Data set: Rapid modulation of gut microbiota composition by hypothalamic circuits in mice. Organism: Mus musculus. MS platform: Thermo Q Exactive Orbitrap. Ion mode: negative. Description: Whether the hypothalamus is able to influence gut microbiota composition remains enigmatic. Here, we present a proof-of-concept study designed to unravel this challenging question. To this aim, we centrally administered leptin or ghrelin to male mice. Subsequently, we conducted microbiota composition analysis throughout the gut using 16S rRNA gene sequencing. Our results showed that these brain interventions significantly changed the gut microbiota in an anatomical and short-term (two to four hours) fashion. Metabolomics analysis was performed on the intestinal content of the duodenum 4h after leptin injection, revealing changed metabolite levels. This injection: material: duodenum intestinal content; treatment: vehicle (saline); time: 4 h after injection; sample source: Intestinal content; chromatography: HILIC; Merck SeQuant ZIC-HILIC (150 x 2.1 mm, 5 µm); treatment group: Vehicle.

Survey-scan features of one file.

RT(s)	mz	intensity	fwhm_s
1675	265.8504	1.1e5	51
1675	267.8474	8.1e4	42
1675	221.8427	7.6e4	86
1675	145.8632	5.0e4	228
1675	136.0528	4.7e4	26
1675	222.8302	4.4e4	29
1675	245.9024	3.8e4	22
1675	138.8613	3.4e4	42
1675	62.0013	2.2e4	22
1678	163.8739	1.2e5	192
1678	187.9424	8.0e4	128
1678	115.0413	3.6e4	48
1678	194.9893	2.7e4	42
1678	233.9304	2.5e4	26
1681	218.8767	2.4e5	179
1681	289.9018	2.2e5	170
1681	132.0314	5.3e4	199
1681	125.8741	5.3e4	176
1681	320.8421	5.1e4	19
1681	90.9862	5.1e4	83
1681	244.8964	4.4e4	22
1681	336.8158	4.2e4	96
1681	282.9406	3.5e4	86
1681	182.9212	3.2e4	16
1681	124.9563	3.1e4	35
1681	215.8761	2.7e4	26
1684	143.8662	3.2e5	275
1684	228.9824	1.4e5	22
1684	220.8734	9.7e4	163
1684	264.8798	8.3e4	93
1684	349.8580	5.6e4	147
1684	363.8345	5.5e4	192
1684	117.9299	3.9e4	54
1684	188.8587	3.3e4	29
1688	258.8187	7.6e4	64
1688	146.9610	7.4e4	22
1688	153.9010	5.7e4	35
1691	136.8958	4.5e4	157
1691	136.0357	4.0e4	128
1691	295.8199	3.1e4	35
1694	141.8691	4.4e5	292
1694	186.8648	1.7e5	173
1694	332.8950	1.4e5	183
1694	136.9110	9.6e4	202
1694	181.9385	8.4e4	205
1694	249.9217	7.9e4	96
1694	237.8613	6.3e4	186
1694	154.8818	5.2e4	22
1694	187.1094	4.8e4	54
1694	307.8730	4.4e4	51
1694	454.2886	4.3e4	112
1694	193.0363	3.8e4	26
1694	299.9311	3.0e4	38
1697	182.8975	8.3e4	240
1697	235.8645	7.0e4	74
1697	159.0786	4.6e4	26
1697	232.0462	3.2e4	35
1700	132.9930	6.5e5	58
1700	259.8157	2.9e5	131
1700	126.8822	1.2e5	118
1700	192.8562	5.7e4	208
1700	229.9374	4.8e4	128
1700	106.0057	4.1e4	29
1700	238.8585	3.9e4	77
1700	246.9273	3.8e4	48
1700	154.9294	3.6e4	115
1700	338.8131	3.2e4	45
1700	159.0320	3.0e4	35
1700	243.0622	2.3e4	29
1704	219.8458	1.1e5	106
1704	262.8828	1.1e5	205
1704	187.8713	1.0e5	93
1704	467.3008	7.4e4	25
1704	253.8266	6.8e4	118
1704	390.8537	5.0e4	141
1704	194.9895	3.4e4	19
1707	91.0274	2.6e5	13
1707	90.9810	1.0e5	13
1707	128.8793	6.5e4	112
1707	110.0260	4.1e4	22
1707	182.9733	3.4e4	26
1707	514.2833	3.4e4	29
1707	129.9375	2.9e4	45
1707	232.9249	2.3e4	41
1710	182.9827	3.3e5	29
1710	316.9210	2.5e5	202
1710	172.8688	1.3e5	208
1710	193.8547	6.9e4	122
1710	183.8492	3.7e4	128
1710	304.2361	3.5e4	303
1710	120.9021	3.2e4	26
1710	185.8459	3.0e4	64
1713	91.0159	6.5e4	80
1713	163.9300	3.8e4	93
1713	210.9696	3.2e4	38
1713	293.8225	2.4e4	29
1716	164.8337	3.4e4	32
1716	154.8818	3.2e4	32
1719	245.9023	3.2e4	32
1723	182.9826	3.1e5	13
1723	166.8340	2.1e5	218
1723	202.9297	4.1e4	51
1726	146.9621	6.2e4	32
1726	92.0106	5.2e4	45
1726	189.8705	4.2e4	51
1726	134.0372	3.1e4	29
1726	245.8195	2.8e4	58
1726	146.0371	2.6e4	45
1729	90.9803	1.7e5	19
1729	90.9920	6.4e4	74
1729	91.9909	5.3e4	51
1729	222.8301	4.7e4	83
1729	92.0351	4.5e4	26
1729	247.9887	3.7e4	45
1729	62.9925	2.5e4	96
1732	158.8477	4.3e5	276
1732	66.0097	3.0e5	109
1732	63.9925	1.1e5	83
1732	165.8377	5.9e4	67
1732	99.0095	4.5e4	32
1732	182.9248	4.5e4	32
1732	204.9324	3.8e4	125
1732	454.2891	3.4e4	23
1732	144.0465	2.8e4	77
1732	368.2809	2.6e4	26
1735	183.0051	1.0e5	29
1735	159.8462	9.8e4	135
1735	187.8727	7.4e4	90
1735	256.8218	7.2e4	90
1735	327.2329	4.4e4	126
1735	162.8331	4.3e4	102
1735	123.0213	4.0e4	16
1735	222.8963	2.7e4	32
1739	71.0139	2.8e5	176
1739	180.9006	2.6e5	253
1739	183.0571	4.4e4	106
1739	224.8275	3.5e4	106
1739	194.0828	3.3e4	16
1739	68.0142	3.3e4	26
1739	299.9191	2.9e4	29
1742	112.0166	3.6e4	55
1742	148.0449	2.8e4	32
1748	170.8717	2.1e5	298
1748	216.8812	1.6e5	90
1748	157.0517	3.7e4	58
1752	128.9342	7.2e5	960
1752	229.0129	5.0e4	51
1752	188.8586	3.8e4	48
1752	246.9268	2.7e4	38
1755	90.9814	2.2e5	35
1755	176.8441	2.3e4	35
1758	187.8727	4.6e4	45
1758	186.0426	4.0e4	19
1758	213.8798	3.6e4	116
1758	127.8713	2.9e4	144
1758	268.0047	2.9e4	29
1758	154.9327	2.8e4	74
1758	262.9371	2.7e4	32
1761	182.9738	4.0e4	22
1761	91.0230	2.8e4	48
1764	205.8402	6.2e4	119
1764	92.0351	3.2e4	64
1768	121.0419	3.6e4	132
1768	194.0829	3.0e4	35
1768	332.9158	2.7e4	38
1771	113.0005	1.1e5	183
1771	115.0413	3.1e4	58
1774	91.0278	1.9e5	67
1774	90.9976	9.6e4	42
1774	217.9921	4.5e4	48
1774	187.0264	3.1e4	52
1777	132.9930	7.3e5	61
1777	132.8691	6.3e5	42
1777	83.0255	3.9e5	122
1777	113.9902	2.4e5	227
1777	289.0673	3.8e4	80
1777	316.9101	3.4e4	38
1777	73.0296	3.1e4	97
1777	112.0416	2.7e4	32
1777	145.0166	1.8e4	22
1780	61.9864	8.9e4	55
1780	112.9911	7.4e4	29
1780	228.9036	4.3e4	26
1780	336.8154	2.4e4	55
1784	182.9821	3.5e5	110
1784	112.9826	5.6e4	19
1784	175.0033	3.6e4	136
1784	159.0786	2.8e4	65
1787	468.3039	1.7e4	26
1790	119.9500	4.9e4	109
1790	92.0105	4.7e4	22
1790	117.0571	2.8e4	64
1793	91.0004	2.9e5	45
1793	90.9806	1.8e5	10
1793	251.8383	4.3e4	48
1793	193.8552	3.0e4	127
1793	195.0519	2.8e4	48
1793	122.0372	2.0e4	22
1796	266.1505	3.0e4	35
1796	121.9526	2.8e4	77
1796	363.8346	1.8e4	39
1796	339.9271	1.8e4	23
1796	176.8441	1.7e4	23
1800	101.9820	4.1e4	120
1800	150.0018	3.9e4	22
1800	99.9268	3.2e4	78
1803	138.0320	1.1e5	97
1803	140.0113	5.8e4	106
1806	118.0240	3.8e4	71
1806	202.9297	2.7e4	68
1809	94.0121	2.9e4	29
1809	168.0313	2.3e4	32
1813	184.9852	2.6e4	23
1813	186.0426	2.6e4	33
1813	156.0317	1.8e4	19
1816	126.9304	6.9e4	65
1816	228.9027	5.7e4	247
1816	203.0359	3.5e4	140
1816	87.0035	3.4e4	32
1816	192.9295	2.9e4	23
1816	183.0098	2.9e4	61
1816	175.0620	2.5e4	29
1816	154.9198	2.2e4	98
1819	91.0019	6.9e5	29
1819	182.9822	4.8e5	68
1819	192.0346	3.5e4	26
1819	141.0318	2.7e4	58
1819	161.9146	2.0e4	32
1819	130.0422	1.8e4	39
1826	140.9873	1.0e5	146
1826	171.8327	3.5e4	75
1826	92.0105	3.5e4	23
1826	120.0215	3.5e4	111
1826	255.0095	3.3e4	120
1826	86.9973	2.9e4	26
1826	119.9871	2.6e4	55
1826	150.0319	2.5e4	52
1826	112.9555	2.3e4	55
1826	106.0421	2.1e4	16
1826	143.0725	2.1e4	32
1826	98.0257	1.9e4	26
1829	69.0094	1.0e5	220
1829	183.0131	2.5e4	49
1829	147.0212	2.3e4	33
1829	182.9654	2.2e4	36
1829	144.0314	2.1e4	68
1829	148.0164	2.0e4	23
1829	262.9748	1.8e4	23
1832	183.0573	6.2e4	130
1832	155.0109	3.2e4	58
1835	112.9827	6.8e4	78
1835	204.9739	3.5e4	42
1835	113.0191	2.4e4	91
1835	166.0552	2.2e4	42
1835	167.9981	1.8e4	26
1839	91.0003	2.1e5	16
1839	137.0003	4.8e4	71
1839	194.9239	2.5e4	36
1839	222.9029	2.5e4	29
1839	128.9308	2.3e4	42
1839	236.0054	2.0e4	16
1842	66.0097	4.5e5	162
1842	211.0985	3.2e4	32
1842	113.0257	2.8e4	26
1842	144.0677	2.3e4	23
1845	191.8594	4.1e4	36
1845	251.8383	2.8e4	23
1845	253.8349	2.7e4	72
1845	353.2005	2.5e4	75
1845	200.9320	2.4e4	26
1845	148.0450	2.2e4	20
1848	221.0016	3.6e4	81
1848	210.8431	3.4e4	136
1848	241.1446	2.9e4	46
1848	145.9248	2.6e4	32
1848	194.0831	2.3e4	26
1848	154.9326	2.1e4	29
1852	90.9811	1.5e5	36
1852	140.0113	7.7e4	137
1852	182.9736	5.0e4	19
1852	117.9299	3.2e4	88
1852	87.0035	3.0e4	75
1852	120.9291	2.7e4	72
1852	204.9324	2.6e4	26
1852	201.1135	2.5e4	33
1852	151.0412	2.3e4	72
1852	82.0301	2.2e4	46
1852	183.0081	2.2e4	13
1852	266.1506	2.0e4	91
1852	155.0362	1.9e4	52
1855	132.8691	7.3e5	52
1855	91.0014	6.3e5	39
1855	267.0208	3.4e4	16
1855	173.0099	2.8e4	52
1855	187.0265	2.7e4	36
1855	177.0425	2.5e4	32
1858	137.0002	4.8e4	33
1858	207.0670	3.4e4	85
1861	247.9886	2.4e4	26
1861	766.5412	2.1e4	29
1865	126.9062	6.8e4	133
1865	136.0163	5.6e4	230
1865	168.8587	5.0e4	72
1865	174.9649	3.0e4	26
1865	84.0288	2.4e4	65
1865	219.0149	2.2e4	26
1865	62.0013	1.9e4	29
1865	145.0168	1.9e4	16
1868	112.9828	6.8e4	72
1868	227.1292	6.3e4	98
1868	193.0514	6.2e4	81
1868	100.0048	4.0e4	152
1868	102.0206	3.2e4	52
1868	141.0318	2.5e4	36
1868	246.9269	2.4e4	39
1871	146.9608	5.6e4	26
1871	174.0419	2.6e4	62
1871	109.0169	2.5e4	39
1871	180.9737	2.2e4	39
1874	90.9819	9.7e4	26
1874	73.0296	2.4e4	33
1878	91.0110	6.5e4	33
1878	181.0149	3.1e4	107
1878	212.9799	2.7e4	29
1878	124.0085	2.7e4	85
1881	70.9461	1.4e5	133
1881	72.9432	1.1e5	133
1881	146.9740	5.9e4	13
1881	514.2836	2.9e4	81
1884	90.9805	1.5e5	13
1884	91.0217	3.7e4	49
1884	128.9955	3.1e4	68
1884	128.8793	2.8e4	59
1884	62.9925	2.7e4	33
1884	313.0982	2.6e4	42
1884	143.0362	2.5e4	23
1884	180.8412	2.4e4	36
1884	220.9270	1.8e4	20
1884	198.9348	1.5e4	13
1887	132.8691	7.3e5	13
1887	146.9731	6.0e4	126
1887	204.0421	2.5e4	29
1887	98.0257	2.5e4	36
1887	137.0116	2.5e4	55
1887	159.0785	2.4e4	39
1887	155.9949	2.0e4	23
1891	182.9819	4.0e5	101
1891	137.0003	5.7e4	29
1891	251.8384	3.2e4	68
1891	74.9403	2.6e4	72
1891	236.0054	2.6e4	26
1891	256.0433	2.5e4	36
1891	382.1301	1.7e4	29
1894	125.0005	5.9e4	194
1894	182.0102	3.9e4	72
1894	119.9500	3.8e4	33
1894	181.0263	3.5e4	153
1894	194.0832	2.5e4	65
1897	91.0016	5.7e5	62
1897	187.0264	2.9e4	49
1897	161.9146	2.5e4	20
1900	68.0142	2.8e4	143
1900	204.9740	2.6e4	78
1900	86.9973	2.4e4	42
1904	146.9728	5.5e4	29
1904	92.0103	3.4e4	45
1907	150.0019	4.6e4	98
1907	133.9965	3.1e4	52
1907	142.9250	3.0e4	139
1907	197.0439	2.5e4	46
1907	201.1136	2.0e4	39
1910	193.0364	2.6e4	39
1910	156.0320	2.4e4	39
1910	90.0103	2.2e4	45
1910	112.0054	2.2e4	39
1913	91.0281	1.4e5	16
1913	112.9917	6.9e4	16
1913	229.0893	3.3e4	23
1917	133.9929	3.1e4	94
1917	514.2831	1.9e4	29
1920	90.9812	1.6e5	52
1920	188.0106	3.7e4	191
1920	247.9886	2.8e4	49
1920	123.9356	2.7e4	88
1920	222.9028	2.2e4	29
1920	103.0410	2.2e4	36
1923	179.0217	3.4e4	84
1923	92.0351	2.8e4	72
1923	299.9186	2.5e4	29
1923	263.8909	2.3e4	55
1923	167.0110	2.3e4	58
1923	178.8433	2.2e4	29
1923	155.8667	2.1e4	49
1926	66.0097	4.0e5	26
1926	137.0003	5.5e4	32
1926	150.0018	3.9e4	16
1926	90.9912	3.3e4	59
1926	180.9739	2.1e4	32
1926	154.9198	1.6e4	29
1930	182.9670	2.3e4	36
